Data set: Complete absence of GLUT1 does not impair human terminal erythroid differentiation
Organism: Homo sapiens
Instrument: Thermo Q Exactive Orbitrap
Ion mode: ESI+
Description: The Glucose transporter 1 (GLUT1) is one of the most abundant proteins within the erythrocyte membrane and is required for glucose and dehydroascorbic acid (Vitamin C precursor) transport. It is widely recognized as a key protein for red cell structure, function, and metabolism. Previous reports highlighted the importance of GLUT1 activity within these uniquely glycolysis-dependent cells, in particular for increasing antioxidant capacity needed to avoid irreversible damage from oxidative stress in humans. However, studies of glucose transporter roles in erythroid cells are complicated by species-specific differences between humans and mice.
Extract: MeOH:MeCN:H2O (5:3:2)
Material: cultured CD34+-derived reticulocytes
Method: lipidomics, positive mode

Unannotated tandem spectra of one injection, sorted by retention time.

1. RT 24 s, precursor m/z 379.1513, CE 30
**abundant (50-100%)** 65.1349 75.3277 81.2475 121.5790 296.6446 379.1498

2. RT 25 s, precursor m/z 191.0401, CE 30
**abundant (50-100%)** 191.0400
**less abundant (10-50%)** 149.0231 173.0297
**low abundance (0-10%)** 55.0263 69.9828 87.1049 92.1051 117.0442 135.0797 156.0636 176.0631

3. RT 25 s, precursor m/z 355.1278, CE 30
**abundant (50-100%)** 78.9564 355.1235
**less abundant (10-50%)** 62.9826 77.9698 92.1019 100.8813 106.0494 137.8274 241.2923 261.0217

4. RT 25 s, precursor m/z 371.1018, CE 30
**abundant (50-100%)** 94.9301
**less abundant (10-50%)** 91.0580 180.9034 285.0095 314.7969
**low abundance (0-10%)** 51.9551 59.0610 91.9444 264.1840 294.2074

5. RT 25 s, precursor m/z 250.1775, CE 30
**abundant (50-100%)** 250.1766
**less abundant (10-50%)** 58.8241 63.6183 70.0595 75.6952 77.6365 88.5860 92.1029 167.5444

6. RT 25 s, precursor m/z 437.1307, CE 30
**abundant (50-100%)** 355.1258
**less abundant (10-50%)** 62.9825 78.9563 92.1026 142.9481 207.8089 252.7130
**low abundance (0-10%)** 79.9119

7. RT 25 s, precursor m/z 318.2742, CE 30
**abundant (50-100%)** 59.0612 91.0547 181.7860 226.2171 271.2050
**less abundant (10-50%)** 92.1028

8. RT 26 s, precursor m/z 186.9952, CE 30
**abundant (50-100%)** 104.9927
**low abundance (0-10%)** 98.9847 140.9944

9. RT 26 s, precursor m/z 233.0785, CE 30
**abundant (50-100%)** 130.0864
**less abundant (10-50%)** 92.1044 113.0834 175.9320 178.8679 191.9795 193.8961 233.0789

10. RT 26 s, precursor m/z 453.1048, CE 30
**abundant (50-100%)** 94.9301 371.1021
**less abundant (10-50%)** 92.1017 262.2122 326.6874 335.7369 379.9359

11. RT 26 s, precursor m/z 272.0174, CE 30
**abundant (50-100%)** 181.9856
**less abundant (10-50%)** 92.1025 154.9748 168.0072 168.9903 172.9857 196.0125 199.9967 230.0062 272.0180
**low abundance (0-10%)** 50.9626 135.9511

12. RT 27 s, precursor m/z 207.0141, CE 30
**abundant (50-100%)** 143.0367 207.0146
**less abundant (10-50%)** 92.1036 109.0291 183.8071

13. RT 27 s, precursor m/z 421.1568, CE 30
**abundant (50-100%)** 62.9825 339.1524
**less abundant (10-50%)** 68.9087 144.9845 245.2405 339.1189 355.3813

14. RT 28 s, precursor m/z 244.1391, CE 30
**abundant (50-100%)** 119.0191 142.0349 161.0659 179.0762
**less abundant (10-50%)** 101.0087 137.0296 160.0453 203.0530
**low abundance (0-10%)** 68.9663 124.0244 143.0553 161.0456 184.0816 189.9459

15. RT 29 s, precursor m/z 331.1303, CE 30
**abundant (50-100%)** 50.5053 53.6630 80.2118 92.1051 133.3935 137.7396 163.6226 212.1996
**less abundant (10-50%)** 54.7702

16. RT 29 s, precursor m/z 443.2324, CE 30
**abundant (50-100%)** 443.2317
**less abundant (10-50%)** 415.1995
**low abundance (0-10%)** 59.0611 69.9225 91.0107 115.1211 382.2920

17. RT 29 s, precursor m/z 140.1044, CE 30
**abundant (50-100%)** 98.9757 98.9845 116.9722 116.9859
**less abundant (10-50%)** 56.9655 74.0972 92.1042 97.0502 111.0657 112.0758 114.0889 134.9964 140.1055
**low abundance (0-10%)** 60.0165

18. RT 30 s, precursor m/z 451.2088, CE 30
**abundant (50-100%)** 56.1764 76.1477 101.5068 132.5153 230.6939 352.8645 445.7929

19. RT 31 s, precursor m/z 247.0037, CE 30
**abundant (50-100%)** 104.9928
**less abundant (10-50%)** 92.1031 98.9847 140.9946

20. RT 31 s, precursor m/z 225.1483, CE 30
**abundant (50-100%)** 225.1482
**less abundant (10-50%)** 119.0191 142.0349
**low abundance (0-10%)** 57.0707 92.1033 101.0086 124.0244 127.0389 137.0294 160.0455 161.0294 161.0657 179.0761 210.1253

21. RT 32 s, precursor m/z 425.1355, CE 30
**abundant (50-100%)** 50.9333 52.9935 55.9248 239.0760 425.1337

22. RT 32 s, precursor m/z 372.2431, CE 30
**abundant (50-100%)** 372.2442
**less abundant (10-50%)** 92.1041 346.6536
**low abundance (0-10%)** 256.3143

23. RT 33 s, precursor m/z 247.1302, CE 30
**abundant (50-100%)** 92.1048 104.9926
**less abundant (10-50%)** 98.9845 140.9951

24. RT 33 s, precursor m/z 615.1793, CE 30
**abundant (50-100%)** 615.1797
**less abundant (10-50%)** 92.1019 161.0780 175.2284

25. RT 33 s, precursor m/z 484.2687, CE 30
**abundant (50-100%)** 135.0800 209.1168
**less abundant (10-50%)** 55.9007 65.0131 67.9473 92.1009 92.1060 356.9567 429.6801

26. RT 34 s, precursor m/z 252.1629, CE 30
**abundant (50-100%)** 84.0814
**less abundant (10-50%)** 58.0950 63.3549 69.7558 88.6163 184.3263 197.1345 198.0956

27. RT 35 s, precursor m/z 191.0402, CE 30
**abundant (50-100%)** 149.0233 191.0395
**less abundant (10-50%)** 92.1042 135.0804
**low abundance (0-10%)** 69.0343 133.0351 184.9800

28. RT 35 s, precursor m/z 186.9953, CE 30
**abundant (50-100%)** 104.9927
**less abundant (10-50%)** 98.9846
**low abundance (0-10%)** 109.9257 140.9950

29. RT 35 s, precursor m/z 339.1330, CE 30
**abundant (50-100%)** 339.1324
**less abundant (10-50%)** 50.5506 53.7170 83.8135 94.2138 104.6927 120.9278 124.4173 136.7170 240.5729 288.6402 312.3230

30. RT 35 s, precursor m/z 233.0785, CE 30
**abundant (50-100%)** 130.0862
**less abundant (10-50%)** 62.0200 113.0834 149.0601 173.0339 229.9501 233.0782

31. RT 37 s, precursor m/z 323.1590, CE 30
**abundant (50-100%)** 323.1590
**low abundance (0-10%)** 109.0287 127.0394 207.0046

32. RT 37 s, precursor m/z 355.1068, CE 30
**abundant (50-100%)** 355.1065
**low abundance (0-10%)** 57.9913 76.0397 91.0582 92.1043 129.9325 138.8334 297.8480

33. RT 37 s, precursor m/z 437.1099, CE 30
**abundant (50-100%)** 355.1063
**less abundant (10-50%)** 335.1524 339.1326 353.1629
**low abundance (0-10%)** 209.1170 355.0646 377.0878 391.3086 412.1723

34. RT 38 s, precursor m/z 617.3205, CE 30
**abundant (50-100%)** 339.1329
**low abundance (0-10%)** 92.1029 617.3161

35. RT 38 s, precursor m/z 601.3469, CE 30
**abundant (50-100%)** 323.1589

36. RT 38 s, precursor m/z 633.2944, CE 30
**abundant (50-100%)** 355.1067
**low abundance (0-10%)** 92.1041 167.8453 265.0663

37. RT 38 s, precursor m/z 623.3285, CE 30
**abundant (50-100%)** 323.1591
**low abundance (0-10%)** 92.1036 323.1199 323.1984 363.1508 623.3279

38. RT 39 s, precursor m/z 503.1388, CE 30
**abundant (50-100%)** 339.1328
**less abundant (10-50%)** 59.0612 85.9714 314.8602 323.1593 437.4246 487.7881

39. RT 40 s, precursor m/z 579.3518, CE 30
**abundant (50-100%)** 56.9191 92.1024 194.9246 378.0183 393.8458

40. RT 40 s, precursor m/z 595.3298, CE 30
**abundant (50-100%)** 335.1516
**less abundant (10-50%)** 154.0083 179.8961 254.0905 266.2503 367.0067 552.8080

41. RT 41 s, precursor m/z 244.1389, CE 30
**abundant (50-100%)** 119.0190 142.0349 161.0657
**less abundant (10-50%)** 101.0088 137.0292 160.0450 179.0764
**low abundance (0-10%)** 82.9984 105.8531 124.0245 131.0063 143.0555 169.9085 184.0824

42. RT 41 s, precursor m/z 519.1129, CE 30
**abundant (50-100%)** 355.1074
**less abundant (10-50%)** 59.0613 67.9484 92.1004 92.1050 145.8319 162.0855 223.7420 265.9719 270.9668 339.1328

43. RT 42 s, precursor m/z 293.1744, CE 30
**abundant (50-100%)** 293.1737
**less abundant (10-50%)** 92.1024 122.1580 153.1215 237.1119

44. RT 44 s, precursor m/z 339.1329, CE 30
**abundant (50-100%)** 339.1323
**less abundant (10-50%)** 67.7619 152.9584
**low abundance (0-10%)** 51.4949 52.8431 62.0618 66.2041 67.1429 68.2688 71.2791 103.4694 129.8159 160.3768

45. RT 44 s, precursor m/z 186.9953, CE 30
**abundant (50-100%)** 104.9926
**less abundant (10-50%)** 92.1054 98.9845 140.9947
**low abundance (0-10%)** 62.8839 87.0670 92.1004 102.0845

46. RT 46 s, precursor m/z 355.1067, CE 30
**abundant (50-100%)** 355.1082
**less abundant (10-50%)** 57.0689 65.7559 101.6328 164.4536

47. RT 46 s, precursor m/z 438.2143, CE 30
**abundant (50-100%)** 53.8283 56.4642 64.1192 64.7676 66.4762 69.1504 77.1324 110.6874 120.3597

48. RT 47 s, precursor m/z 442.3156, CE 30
**abundant (50-100%)** 92.1007 92.1059 116.9226 179.1632

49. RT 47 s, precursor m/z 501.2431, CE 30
**abundant (50-100%)** 419.2384
**less abundant (10-50%)** 161.9014 192.9914 244.9681

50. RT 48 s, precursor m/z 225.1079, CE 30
**abundant (50-100%)** 119.0191 142.0348
**less abundant (10-50%)** 101.0086 124.0243 137.0292 160.0452 161.0656 179.0758
**low abundance (0-10%)** 92.1026 100.1118 161.0448 165.0507 184.0818

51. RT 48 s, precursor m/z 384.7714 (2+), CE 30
**abundant (50-100%)** 92.1018 102.0917
**less abundant (10-50%)** 65.8714 77.2995 92.1067 123.1169 138.9279 142.0921 165.0207 334.7288 361.8269 371.9162 384.7690 756.5612

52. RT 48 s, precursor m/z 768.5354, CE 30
**abundant (50-100%)** 92.1033 102.0916 768.5312
**less abundant (10-50%)** 184.1693 191.8291 231.0575 332.8686 453.3471

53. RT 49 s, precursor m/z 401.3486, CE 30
**abundant (50-100%)** 240.2314
**less abundant (10-50%)** 60.9293 92.1012 92.1063 280.7155

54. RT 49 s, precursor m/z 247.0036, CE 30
**abundant (50-100%)** 104.9927
**less abundant (10-50%)** 176.0122 218.0384

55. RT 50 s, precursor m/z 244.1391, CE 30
**abundant (50-100%)** 119.0191 161.0657
**less abundant (10-50%)** 101.0087 137.0294 142.0349 160.0453 179.0762
**low abundance (0-10%)** 92.1059 119.8446 124.0243 160.8283 179.0408 184.0815 241.9661

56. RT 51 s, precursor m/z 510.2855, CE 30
**abundant (50-100%)** 193.0854
**less abundant (10-50%)** 66.0997 69.8789 92.1050 164.0779 183.8050 205.2527 386.7080

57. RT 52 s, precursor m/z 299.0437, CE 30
**abundant (50-100%)** 299.0444
**less abundant (10-50%)** 92.1042 109.0155 210.0769 212.1272 212.2010 240.2319 286.8580

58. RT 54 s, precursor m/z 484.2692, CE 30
**abundant (50-100%)** 135.0803 209.1169
**less abundant (10-50%)** 58.9439 92.1029 201.9683 266.9016 386.2361

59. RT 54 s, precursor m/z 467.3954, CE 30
**abundant (50-100%)** 59.0613
**less abundant (10-50%)** 92.1022 103.9039 258.7083

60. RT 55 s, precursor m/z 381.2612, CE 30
**abundant (50-100%)** 381.2590
**less abundant (10-50%)** 92.1034 137.8500 198.2550

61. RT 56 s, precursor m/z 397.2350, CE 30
**abundant (50-100%)** 267.1231
**less abundant (10-50%)** 89.1048 92.1034 149.0593 195.9415 219.1764 323.1850 397.2357

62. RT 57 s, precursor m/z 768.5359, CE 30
**abundant (50-100%)** 184.1691 768.5323
**less abundant (10-50%)** 92.1051 221.2578 227.7630 302.1479 322.6678 415.3636 467.3486

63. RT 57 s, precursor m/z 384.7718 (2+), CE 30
**abundant (50-100%)** 57.2510 76.7832 77.2538 92.1041 104.7199 131.6795 279.7630 340.9110 384.7701 539.3440 563.8619 629.5367

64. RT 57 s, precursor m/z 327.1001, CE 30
**abundant (50-100%)** 168.9893
**less abundant (10-50%)** 75.0630 92.1003 92.1056 98.9846 140.9947 266.9651

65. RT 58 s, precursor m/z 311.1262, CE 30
**abundant (50-100%)** 92.1027 98.0252
**less abundant (10-50%)** 58.4120 70.3994 81.6158 94.0468 160.2942 223.6441

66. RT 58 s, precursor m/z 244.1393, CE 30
**abundant (50-100%)** 119.0191 142.0349 161.0657
**less abundant (10-50%)** 101.0086 137.0295 160.0455 179.0762
**low abundance (0-10%)** 92.1024 104.9689 124.0245 143.0543 159.9366 161.0290 184.0813

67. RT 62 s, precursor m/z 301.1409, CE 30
**abundant (50-100%)** 240.2323
**less abundant (10-50%)** 60.7771 63.5110 64.8400 65.5414 73.3143 93.9740 128.7645 184.8041 222.5504 278.6479 282.6462

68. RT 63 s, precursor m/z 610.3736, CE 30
**abundant (50-100%)** 92.1007 92.1057 610.3701
**less abundant (10-50%)** 65.9188 84.0643 113.1516 173.8315 301.9570 420.3550

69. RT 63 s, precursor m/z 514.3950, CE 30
**abundant (50-100%)** 89.0600 92.1001 92.1051 133.0857 151.1912 298.8939 325.6507 506.3902
**less abundant (10-50%)** 53.9281 115.9880

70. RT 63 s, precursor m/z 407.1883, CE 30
**abundant (50-100%)** 59.0611
**less abundant (10-50%)** 63.9497 83.9313 92.1039 314.3813
**low abundance (0-10%)** 62.9138

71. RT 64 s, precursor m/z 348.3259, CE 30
**abundant (50-100%)** 348.3257
**less abundant (10-50%)** 91.0547 92.0998 92.1048 116.8829 136.0616 136.1122 342.1728

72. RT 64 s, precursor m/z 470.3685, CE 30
**abundant (50-100%)** 89.0605
**less abundant (10-50%)** 60.0471 71.0861 85.1016 186.9909

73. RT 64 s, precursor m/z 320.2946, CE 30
**abundant (50-100%)** 107.0495 320.2937
**less abundant (10-50%)** 56.0658 58.0661 92.1046 245.0616 280.2774

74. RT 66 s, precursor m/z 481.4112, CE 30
**abundant (50-100%)** 59.0612 92.1042
**less abundant (10-50%)** 96.0970 452.7767

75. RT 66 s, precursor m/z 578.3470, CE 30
**abundant (50-100%)** 578.3482
**less abundant (10-50%)** 92.1053 161.6276 204.3072 339.3603

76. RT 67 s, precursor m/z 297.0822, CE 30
**abundant (50-100%)** 59.0612
**less abundant (10-50%)** 92.1041 239.1060 256.2629 256.8866 281.0509 283.0310

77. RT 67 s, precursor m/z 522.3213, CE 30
**abundant (50-100%)** 522.3199
**less abundant (10-50%)** 88.0762 92.1044 129.8482 135.0803 203.1788 305.1526

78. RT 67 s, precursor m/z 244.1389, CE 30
**abundant (50-100%)** 119.0191 142.0348 161.0657 179.0763
**less abundant (10-50%)** 101.0088 137.0295 160.0453
**low abundance (0-10%)** 92.1016 104.0321 124.0246 143.0554 184.0815 203.1133 217.0539

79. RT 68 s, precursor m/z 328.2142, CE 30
**abundant (50-100%)** 56.3661 58.8739 67.0310 73.4381 92.1035 94.3328 104.7377 114.4713 171.5122 258.2870

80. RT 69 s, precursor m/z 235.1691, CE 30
**abundant (50-100%)** 235.1690
**less abundant (10-50%)** 57.0706 92.1035 118.1229 169.1258 193.1695

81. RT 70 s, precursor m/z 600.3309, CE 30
**abundant (50-100%)** 600.3273
**less abundant (10-50%)** 50.9168 58.0660 81.8978 92.1034 135.0804 171.8952 176.8786 184.8318 354.7719 461.0596

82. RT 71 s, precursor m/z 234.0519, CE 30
**abundant (50-100%)** 133.9885 192.0417
**less abundant (10-50%)** 54.9004 56.9274 133.0047 151.0160 174.0302 175.0148 175.9997

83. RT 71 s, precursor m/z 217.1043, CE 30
**abundant (50-100%)** 217.1047
**less abundant (10-50%)** 92.1032 175.9994 194.0100
**low abundance (0-10%)** 69.9849 127.9715 155.1124

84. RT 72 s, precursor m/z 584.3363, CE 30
**abundant (50-100%)** 584.3359
**less abundant (10-50%)** 58.0659 102.0915 105.0700
**low abundance (0-10%)** 91.0028 161.9835 215.2141 316.9774

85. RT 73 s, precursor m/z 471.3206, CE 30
**abundant (50-100%)** 59.0612
**less abundant (10-50%)** 92.1049 244.7383 312.2747
**low abundance (0-10%)** 70.0867

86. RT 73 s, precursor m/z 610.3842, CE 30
**abundant (50-100%)** 92.1032 552.3274
**less abundant (10-50%)** 56.9122 70.9320 210.7805 338.1100 381.6912 576.3990 583.1992

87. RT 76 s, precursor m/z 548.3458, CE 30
**abundant (50-100%)** 89.0604 133.0860 208.0407
**less abundant (10-50%)** 60.0721 77.9820

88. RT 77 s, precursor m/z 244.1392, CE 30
**abundant (50-100%)** 119.0191 142.0348 161.0658
**less abundant (10-50%)** 101.0088 137.0298 160.0451 179.0762
**low abundance (0-10%)** 92.1012 100.1398 124.0245 143.0554 161.0289 179.0398 184.0816

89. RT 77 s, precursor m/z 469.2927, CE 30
**abundant (50-100%)** 469.2898
**less abundant (10-50%)** 124.9538 285.8571 341.9426 347.3885

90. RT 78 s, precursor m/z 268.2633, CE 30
**abundant (50-100%)** 268.2630
**less abundant (10-50%)** 98.9846 136.0617
**low abundance (0-10%)** 92.1025 190.8401

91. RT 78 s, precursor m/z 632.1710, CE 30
**abundant (50-100%)** 92.1025 632.1687
**less abundant (10-50%)** 109.1449 114.9012 332.7646 555.1603 602.9040
